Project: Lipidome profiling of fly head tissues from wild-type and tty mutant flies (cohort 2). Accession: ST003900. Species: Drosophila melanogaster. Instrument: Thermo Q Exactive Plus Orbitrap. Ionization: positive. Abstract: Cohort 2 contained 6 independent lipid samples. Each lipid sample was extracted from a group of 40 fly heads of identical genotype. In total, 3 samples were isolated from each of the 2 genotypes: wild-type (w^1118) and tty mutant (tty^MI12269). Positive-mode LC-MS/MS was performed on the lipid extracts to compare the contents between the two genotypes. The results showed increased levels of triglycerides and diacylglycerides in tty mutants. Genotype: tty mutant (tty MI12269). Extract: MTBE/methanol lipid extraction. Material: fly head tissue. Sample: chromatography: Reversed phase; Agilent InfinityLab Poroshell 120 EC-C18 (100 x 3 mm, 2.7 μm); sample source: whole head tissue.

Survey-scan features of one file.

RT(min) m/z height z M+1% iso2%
13.00 739.509 1.4e7 1 25 -
13.00 760.487 6.2e6 1 49 12
13.00 681.493 3.9e6 1 45 -
13.00 539.522 1.6e6 - - -
13.03 550.628 3.1e7 1 42 8
13.03 738.506 3.0e7 - - -
13.03 538.519 4.0e6 - - -
13.03 711.476 2.4e6 - - -
13.03 718.537 2.4e6 1 43 -
13.04 447.346 2.4e6 - - -
13.05 716.566 1.8e7 1 45 -
13.05 738.547 1.2e7 1 43 -
13.06 698.555 3.1e6 1 44 10
13.06 676.490 1.6e6 1 40 9
13.08 740.553 1.4e6 - - -
13.09 756.552 7.3e7 1 49 13
13.09 778.534 2.3e7 1 45 6
13.09 526.446 9.1e6 - - -
13.09 531.401 8.4e6 1 38 6
13.09 718.571 2.0e6 - - -
13.11 527.449 3.4e6 1 17 -
13.11 491.409 1.7e6 - - -
13.11 759.562 1.6e6 - - -
13.12 706.537 7.9e6 1 39 9
13.12 519.401 3.4e6 1 32 7
13.14 744.552 4.8e6 1 49 12
13.15 661.527 6.1e7 1 40 -
13.15 683.509 9.5e6 1 41 9
13.15 738.646 5.2e6 - - -
13.15 514.446 4.5e6 1 29 -
13.17 804.550 1.8e7 1 48 13
13.17 784.574 9.9e6 - - -
13.17 736.487 9.1e6 1 48 -
13.19 523.375 1.6e6 - - -
13.20 782.568 7.3e7 1 49 -
13.20 714.506 6.0e7 1 43 11
13.20 507.401 2.0e7 1 32 7
13.20 663.533 5.2e6 - - -
13.20 991.813 3.0e6 1 60 23
13.20 700.571 2.7e6 1 47 12
13.20 739.649 2.2e6 - - -
13.20 785.577 1.9e6 - - -
13.20 722.553 1.7e6 1 45 9
13.21 502.446 3.7e7 1 33 5
13.21 485.419 2.6e6 1 40 -
13.23 467.409 1.6e7 1 30 -
13.23 754.534 1.1e7 - - -
13.23 664.490 1.9e6 - - -
13.26 718.583 1.8e6 - - -
13.27 740.521 1.0e8 1 45 12
13.27 732.553 7.6e7 1 43 11
13.27 762.503 1.2e7 1 46 12
13.27 755.538 5.7e6 - - -
13.27 770.568 2.7e6 - - -
13.27 702.506 2.6e6 - - -
13.32 641.302 1.1e7 1 27 4
13.33 690.506 7.9e7 1 41 10
13.33 712.488 8.1e6 1 41 -
13.33 746.285 6.9e6 1 30 5
13.33 534.420 3.1e6 1 18 -
13.33 663.544 3.0e6 1 46 13
13.33 728.521 2.1e6 - - -
13.33 540.462 2.0e6 1 35 7
13.33 646.257 2.0e6 1 26 -
13.33 768.266 1.8e6 - - -
13.33 720.553 1.4e6 1 61 -
13.36 781.553 9.5e6 - - -
13.36 536.165 2.9e6 1 38 28
13.40 758.568 1.8e8 1 47 12
13.40 528.462 3.1e7 1 34 6
13.40 780.550 2.2e7 - - -
13.40 533.417 9.3e6 - - -
13.40 493.425 6.4e6 1 33 8
13.40 511.435 1.5e6 - - -
13.41 675.543 1.9e6 1 46 11
13.42 516.462 3.5e6 - - -
13.44 481.425 1.6e6 1 33 7
13.46 716.522 1.6e8 1 44 -
13.46 738.503 1.6e7 - - -
13.46 687.543 1.2e7 - - -
13.46 746.568 4.3e6 1 51 14
13.46 754.616 3.5e6 1 29 -
13.47 719.530 2.9e6 - - -
13.49 718.528 1.8e7 - - -
13.49 753.612 8.3e6 - - -
13.49 739.507 6.7e6 - - -
13.49 688.546 5.3e6 - - -
13.49 807.569 3.8e6 - - -
13.50 554.477 1.3e7 1 36 -
13.53 784.584 8.6e7 1 47 13
13.53 806.566 7.7e6 - - -
13.53 700.527 3.9e6 1 49 -
13.53 704.522 3.9e6 1 40 8
13.53 744.597 2.6e6 1 39 11
13.53 559.433 2.4e6 - - -
13.53 519.440 1.4e6 - - -
13.59 772.584 5.3e6 1 45 -
13.59 542.477 3.8e6 - - -
13.59 566.550 3.7e6 1 40 10
13.59 745.546 2.5e6 - - -
13.60 734.569 1.9e7 1 46 11
13.62 742.537 1.2e8 1 46 -
13.65 689.558 8.9e7 1 43 10
13.65 764.519 1.0e7 1 45 12
13.65 711.540 6.8e6 1 41 10
13.66 730.537 4.6e6 1 49 -
13.66 692.522 1.5e6 1 44 -
13.68 782.566 9.2e6 1 48 -
13.68 760.584 7.8e7 1 45 -
13.68 496.444 5.5e6 - - -
13.68 580.493 4.1e6 1 39 9
13.68 532.484 2.7e6 - - -
13.68 763.593 1.9e6 - - -
13.68 1047.876 1.7e6 1 76 33
13.71 530.477 4.2e7 1 33 -
13.71 495.440 1.6e7 - - -
13.71 585.448 1.6e6 1 41 7
13.74 535.433 1.7e7 1 36 6
13.74 796.298 1.6e7 1 34 5
13.74 762.590 9.7e6 - - -
13.74 538.519 5.1e6 1 40 -
13.74 513.451 2.4e6 - - -
13.74 1073.892 2.1e6 - - -
13.74 718.537 1.2e8 1 44 11
13.74 774.316 7.1e7 1 34 6
13.74 791.342 1.2e7 1 37 6
13.74 740.520 1.1e7 1 43 -
13.74 702.542 4.9e6 - - -
13.74 568.493 3.0e6 1 35 -
13.74 610.183 2.4e6 1 48 -
13.74 560.501 1.6e6 - - -
13.76 606.508 3.1e6 1 43 10
13.76 584.524 1.5e6 - - -
13.80 556.493 8.5e7 1 37 7
13.80 669.333 2.6e7 1 35 5
13.80 674.289 4.6e6 1 28 5
13.80 539.467 3.1e6 - - -
13.80 691.575 3.1e6 - - -
13.80 577.422 2.1e6 - - -
13.80 703.546 2.0e6 - - -
13.81 561.448 3.1e7 1 38 6
13.83 786.599 5.1e7 1 51 14
13.83 521.456 1.3e7 1 35 -
13.83 808.581 5.4e6 1 53 -
13.83 1099.907 2.2e6 1 69 -
13.83 774.600 1.9e6 - - -
13.83 703.574 1.8e6 1 49 -
13.83 692.579 1.7e6 - - -
13.84 766.534 9.3e6 - - -
13.84 311.258 4.0e6 1 22 3
13.84 544.493 2.2e6 1 38 -
13.87 547.399 1.4e6 - - -
13.87 744.552 1.2e8 1 45 12
13.87 767.538 4.2e6 - - -
13.87 715.574 1.6e6 1 49 -
13.91 582.509 6.5e7 1 39 7
13.91 587.464 1.8e7 1 39 9
13.91 730.564 1.6e7 - - -
13.91 632.524 6.7e6 1 47 12
13.91 547.472 5.2e6 - - -
13.91 1125.923 1.6e6 1 74 -
13.94 732.553 3.0e6 1 44 -
13.94 637.479 2.3e6 - - -
13.94 728.558 1.3e8 1 46 -
13.94 750.539 1.2e7 - - -
13.94 731.567 2.8e6 1 15 47
13.94 548.475 2.1e6 - - -
13.94 546.524 2.1e6 - - -
13.94 603.438 1.7e6 - - -
13.97 874.310 6.1e6 1 36 6
13.97 751.543 5.4e6 1 28 -
13.98 570.509 7.8e6 1 38 8
13.98 684.202 2.1e6 - - -
14.00 575.464 2.2e6 1 44 -
14.03 608.524 3.6e7 1 40 8
14.03 717.590 1.8e7 1 43 11
14.03 613.479 1.4e7 1 40 9
14.03 704.558 1.1e7 1 43 10
14.03 750.557 4.5e6 - - -
14.03 739.571 1.7e6 1 49 -
14.06 663.453 7.2e6 - - -
14.06 764.573 3.8e6 1 47 -
14.06 680.479 2.0e6 - - -
14.06 588.532 1.6e6 - - -
14.08 762.600 5.2e6 1 49 13
14.08 664.456 3.6e6 1 26 -
14.08 751.560 2.4e6 - - -
14.08 720.555 1.6e6 1 45 -
14.09 789.619 3.8e6 1 27 -
14.09 567.554 3.7e6 1 22 4
14.09 563.464 2.0e6 - - -
14.11 558.509 9.2e6 1 36 7
14.12 730.573 1.5e8 - - -
14.12 634.540 3.2e7 - - -
14.12 746.568 2.0e7 1 46 11
14.12 639.495 1.2e7 1 42 10
14.12 566.550 9.8e6 - - -
14.12 788.615 7.8e6 - - -
14.12 523.472 3.3e6 - - -
14.12 596.524 3.3e6 1 40 -
14.12 636.546 3.2e6 - - -
14.12 733.582 3.2e6 - - -
14.12 772.620 2.9e6 1 55 -
14.13 548.540 2.1e6 - - -
14.16 635.543 1.4e7 - - -
14.17 612.555 2.6e6 - - -
14.19 591.486 2.2e6 1 15 -
14.19 584.524 1.3e8 1 38 8
14.19 731.577 7.2e7 1 26 -
14.19 697.365 4.3e7 - - -
14.19 589.479 3.0e7 - - -
14.19 549.487 1.7e7 1 40 7
14.19 752.555 1.5e7 1 46 11
14.19 1155.970 5.0e6 1 78 35
14.19 702.320 4.3e6 1 35 6
14.19 567.498 3.8e6 1 42 -
14.19 311.258 3.2e6 - - -
14.19 313.273 3.1e6 - - -
14.19 605.454 2.6e6 1 43 8
14.19 699.372 2.0e6 1 11 -
14.19 768.550 1.9e6 1 50 -
14.20 654.602 2.5e6 1 42 10
14.22 698.368 1.4e7 - - -
14.22 339.289 2.9e6 - - -
14.22 598.503 2.1e6 1 42 -
14.22 758.220 1.8e6 1 66 45
14.23 590.483 1.2e7 - - -
14.23 772.584 2.6e6 1 60 15
14.25 1182.989 2.8e6 1 42 -
14.28 610.540 8.2e7 1 42 8
14.28 757.592 6.2e6 1 22 6
14.28 575.503 5.4e6 1 46 8
14.28 1181.986 3.3e6 - - -
14.28 617.501 2.1e6 - - -
14.28 638.571 2.1e6 1 54 -
14.28 624.519 2.1e6 1 48 8
14.28 631.469 1.8e6 1 49 -
14.28 680.618 1.7e6 - - -
14.28 593.513 1.5e6 1 40 -
14.32 615.495 2.7e7 1 39 -
14.32 756.589 1.2e7 - - -
14.34 598.540 8.1e6 1 39 -
14.34 778.571 1.6e6 - - -
14.37 605.584 3.0e6 1 40 10
14.37 754.572 2.5e6 1 56 -
14.38 636.555 3.6e7 1 44 8
14.38 733.593 7.9e6 1 28 -
14.38 642.514 7.2e6 - - -
14.38 603.495 2.7e6 - - -
14.40 641.510 1.6e7 - - -
14.40 624.555 2.6e6 1 51 -
14.40 643.517 1.6e6 - - -
14.40 664.586 1.4e6 1 50 -
14.43 832.239 1.4e6 1 78 53
14.44 594.581 2.5e6 - - -
14.45 758.604 1.6e7 - - -
14.45 780.586 3.1e6 - - -
14.45 587.543 2.0e6 - - -
14.45 591.495 2.0e6 1 38 8
14.48 759.608 7.6e6 1 27 -
14.48 586.540 5.1e6 - - -
14.48 640.587 2.6e6 1 44 11
14.48 551.503 1.9e6 - - -
14.51 727.390 1.7e6 - - -
14.52 313.273 3.1e6 1 21 -
14.53 612.556 9.0e7 1 41 9
14.53 725.396 6.8e7 1 36 5
14.53 617.510 2.9e7 1 39 9
14.53 730.351 1.1e7 1 33 6
14.53 577.518 1.0e7 - - -
14.53 595.529 2.5e6 - - -
14.53 633.484 1.7e6 1 42 -
14.56 626.534 4.9e6 1 46 -
14.56 578.522 4.4e6 - - -
14.56 339.289 3.4e6 - - -
14.56 682.633 2.2e6 - - -
14.59 638.571 2.7e7 1 42 7
14.61 603.535 1.5e6 1 45 -
14.62 643.526 8.8e6 1 45 9
14.62 626.571 3.8e6 - - -
14.62 652.550 2.3e6 1 39 -
14.64 627.574 1.6e6 1 23 -
14.68 548.503 6.0e6 1 37 -
14.68 763.467 1.5e6 - - -
14.68 631.526 1.5e6 1 38 -
14.68 640.550 1.4e6 - - -
14.77 666.566 1.8e6 1 44 8
14.77 614.571 1.5e6 1 46 9
14.80 758.382 1.7e7 - - -
14.82 753.427 8.7e7 1 38 6
14.83 654.566 8.3e6 1 41 11
14.83 759.385 6.3e6 - - -
14.83 640.587 3.4e6 1 44 10
14.83 659.521 2.1e6 1 39 16
14.89 685.537 1.6e6 1 43 11
14.89 692.581 1.4e6 - - -
14.91 680.581 6.1e6 1 44 8
14.95 668.581 6.9e6 1 46 -
14.95 661.537 5.7e6 1 42 9
14.95 673.537 1.6e6 - - -
14.97 656.582 2.7e7 1 43 10
14.98 726.660 2.9e6 1 51 -
15.01 706.597 3.4e6 1 46 -
15.01 740.676 2.0e6 1 53 15
15.03 694.597 7.5e6 1 49 -
15.05 783.464 3.8e6 1 11 -
15.05 808.702 1.5e6 - - -
15.06 682.597 5.1e7 1 46 12
15.06 786.413 8.2e6 1 39 6
15.06 687.552 8.2e6 1 44 15
15.06 752.675 4.8e6 1 53 -
15.08 781.458 5.9e7 1 40 -
15.08 670.598 6.5e6 1 43 11
15.11 713.568 6.0e6 1 46 11
15.11 720.612 4.4e6 1 50 -
15.11 710.618 4.4e6 - - -
15.14 708.613 3.8e7 1 48 -
15.14 778.691 3.2e6 1 56 -
15.15 701.568 2.0e6 - - -
15.17 696.613 2.2e7 1 48 11
15.17 766.691 3.8e6 1 54 -
15.17 712.644 1.7e6 1 64 14
15.17 739.584 1.7e6 1 56 11
15.20 684.613 1.3e8 1 46 12
15.20 734.628 1.8e7 1 49 10
15.20 754.691 1.4e7 1 54 -
15.20 689.568 9.5e6 1 46 12
15.20 792.706 3.1e6 1 58 -
15.20 744.591 1.8e6 1 62 13
15.20 770.713 1.7e6 1 20 -
15.20 439.378 1.5e6 - - -
15.22 738.660 1.8e6 - - -
15.23 768.706 1.2e7 - - -
15.23 756.697 2.3e6 - - -
15.23 724.633 1.8e6 - - -
15.26 710.628 1.8e8 1 48 -
15.26 809.489 2.4e7 1 41 8
15.26 722.628 1.7e7 1 51 -
15.26 715.583 1.1e7 1 53 14
15.26 769.710 6.5e6 - - -
15.26 760.644 4.6e6 1 46 -
15.26 462.342 3.0e6 - - -
15.26 782.713 2.3e6 - - -
15.26 814.445 1.6e6 1 45 10
15.26 836.733 1.5e6 1 70 -
15.28 713.636 3.7e6 - - -
15.32 698.629 1.9e7 1 47 12
15.32 780.706 1.8e7 1 55 -
15.32 794.722 1.7e7 1 52 15
15.32 748.643 9.2e6 1 47 -
15.34 736.644 1.3e8 1 51 -
15.34 741.599 7.4e6 1 53 14
15.34 739.651 2.9e6 - - -
15.34 786.659 1.4e6 - - -
15.37 806.722 1.2e7 1 57 -
15.37 820.737 9.8e6 1 55 -
15.37 774.659 3.6e6 1 55 -
15.37 729.599 2.0e6 1 44 -
15.39 724.644 3.3e7 1 50 12
15.39 767.615 3.6e6 1 53 -
15.39 833.741 2.3e6 - - -
15.41 762.659 6.4e7 1 52 -
15.41 832.737 4.1e6 - - -
15.41 847.756 1.9e6 - - -
15.42 717.599 7.7e6 1 51 11
15.44 712.644 2.0e8 1 48 12
15.44 750.659 2.9e7 1 51 13
15.44 782.722 2.7e7 1 54 16
15.44 796.737 2.2e7 1 57 19
15.44 788.675 1.5e7 - - -
15.44 846.753 3.3e6 - - -
15.44 467.409 3.3e6 - - -
15.44 790.680 2.3e6 1 18 -
15.44 766.691 2.1e6 1 65 -
15.47 743.615 9.0e6 1 53 -
15.47 789.678 8.5e6 - - -
15.49 810.744 4.9e6 - - -
15.51 738.660 3.1e8 1 50 -
15.51 837.520 7.1e6 1 49 -
15.51 814.690 3.6e6 - - -
15.51 745.621 1.4e6 - - -
15.52 808.737 3.3e7 1 55 -
15.52 822.753 3.2e7 1 55 -
15.52 776.675 1.7e7 1 57 12
15.52 741.668 7.6e6 1 13 -
15.53 815.694 2.0e6 - - -
15.54 493.424 2.3e6 - - -
15.56 726.660 1.7e7 1 49 14
15.57 764.675 2.5e8 1 53 -
15.57 769.630 8.1e6 - - -
15.57 767.683 6.7e6 - - -
15.60 848.768 2.1e7 1 60 -
15.60 834.753 2.1e7 1 65 -
15.60 812.654 1.4e7 - - -
15.60 803.693 3.5e6 - - -
15.62 790.690 1.5e8 1 56 -
15.62 752.675 4.4e7 1 50 13
15.62 813.657 8.8e6 1 31 -
15.62 802.690 6.0e6 - - -
15.62 861.772 5.9e6 - - -
